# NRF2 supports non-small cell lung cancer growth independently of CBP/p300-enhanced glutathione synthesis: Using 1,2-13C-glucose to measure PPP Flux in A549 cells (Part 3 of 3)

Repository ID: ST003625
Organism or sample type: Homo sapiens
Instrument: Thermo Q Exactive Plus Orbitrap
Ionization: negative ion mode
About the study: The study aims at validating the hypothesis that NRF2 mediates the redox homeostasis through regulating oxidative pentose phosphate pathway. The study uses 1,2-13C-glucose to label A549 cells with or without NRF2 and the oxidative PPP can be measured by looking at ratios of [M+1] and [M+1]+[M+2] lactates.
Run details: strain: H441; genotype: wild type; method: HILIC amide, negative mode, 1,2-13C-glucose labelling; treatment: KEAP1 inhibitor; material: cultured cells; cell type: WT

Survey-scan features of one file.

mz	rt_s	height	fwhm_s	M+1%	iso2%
138.979	285	1.9e6	3	-	-
140.986	285	1.2e6	3	-	-
236.957	285	1.1e6	3	-	-
234.028	285	8.3e5	2	-	-
238.964	285	7.8e5	2	-	-
114.935	285	5.3e5	2	-	-
158.911	285	5.0e5	3	-	-
394.846	285	3.8e5	1	-	-
123.901	285	3.6e5	2	-	-
196.894	285	5.0e6	2	-	-
327.992	285	2.6e6	2	26	24
209.009	285	1.7e6	2	-	-
268.975	285	1.3e6	4	-	-
189.040	285	1.0e6	2	-	-
233.025	285	9.6e5	2	-	-
321.088	285	7.7e5	3	-	-
165.019	285	6.9e5	1	-	-
178.884	285	6.9e5	2	-	-
197.894	285	6.8e5	2	-	-
307.080	285	4.8e5	5	-	-
353.078	285	3.2e5	3	-	-
125.035	285	3.2e5	2	-	-
345.142	285	3.1e5	3	-	-
194.900	285	3.0e5	4	-	-
96.959	285	3.3e6	2	-	-
229.012	285	9.8e5	3	-	-
116.071	285	6.9e5	51	-	-
61.017	285	4.5e6	2	-	-
96.972	285	1.8e6	4	-	-
96.973	285	1.2e6	2	-	-
326.981	285	8.5e5	2	-	-
67.900	285	4.9e5	1	-	-
306.077	286	3.4e6	8	-	-
67.454	286	1.7e6	1	-	-
406.005	286	1.6e6	2	-	-
407.009	286	1.6e6	2	17	-
475.091	286	6.5e5	2	-	-
477.098	286	6.0e5	2	-	-
217.083	286	3.4e5	3	-	-
628.057	286	4.7e6	2	32	-
630.064	286	2.3e6	2	54	-
305.544	286	1.9e6	2	35	-
632.070	286	1.4e6	2	48	33
726.034	286	1.2e6	2	37	50
119.016	286	1.1e6	13	-	-
111.019	286	1.0e6	8	-	-
429.058	286	6.9e5	2	35	-
68.012	286	6.1e5	3	-	-
343.091	286	5.2e5	2	-	-
74.024	286	4.6e5	22	-	-
320.056	286	4.1e5	2	-	-
304.540	286	3.9e6	2	56	-
67.566	286	3.0e6	2	-	-
67.677	286	1.6e6	1	-	-
67.900	286	8.9e5	3	-	-
67.676	286	5.0e5	3	-	-
323.029	286	3.0e5	3	-	-
282.039	286	2.9e5	2	-	-
67.789	287	1.7e6	3	-	-
135.029	287	1.1e6	3	-	-
67.565	287	7.3e5	2	-	-
636.218	287	5.5e5	3	-	-
204.078	287	5.0e5	3	-	-
67.788	287	4.5e5	3	-	-
203.067	287	3.2e5	3	-	-
61.017	287	4.2e6	2	-	-
202.072	287	1.3e6	3	-	-
275.045	287	1.2e6	3	-	-
262.093	287	7.0e5	3	-	-
276.048	287	6.4e5	3	-	-
274.042	287	6.1e5	3	-	-
616.108	287	5.3e5	3	-	-
136.023	287	4.8e5	3	-	-
605.595	287	4.7e5	2	29	-
146.045	287	4.2e5	9	-	-
308.083	287	3.9e5	6	-	-
273.038	287	3.8e5	2	-	-
151.520	287	3.6e5	3	-	-
243.099	287	3.4e5	2	-	-
67.342	287	1.8e6	2	-	-
277.052	287	6.6e5	2	-	-
115.003	287	4.7e6	2	-	-
198.983	287	2.0e6	4	-	-
278.055	287	3.0e5	2	-	-
542.061	288	5.0e6	2	-	-
664.109	288	5.0e6	2	-	-
662.103	288	5.0e6	3	-	-
663.106	288	4.9e6	2	-	-
665.113	288	4.2e6	2	-	-
544.068	288	4.1e6	2	54	-
254.913	288	3.7e6	5	-	-
666.116	288	3.4e6	2	69	38
760.080	288	1.5e6	2	-	-
762.086	288	1.4e6	2	76	80
761.083	288	1.4e6	2	-	-
236.902	288	1.4e6	5	-	-
546.075	288	1.3e6	2	39	-
171.040	288	1.3e6	2	-	-
663.608	288	6.3e5	2	-	-
175.946	288	5.5e5	5	-	-
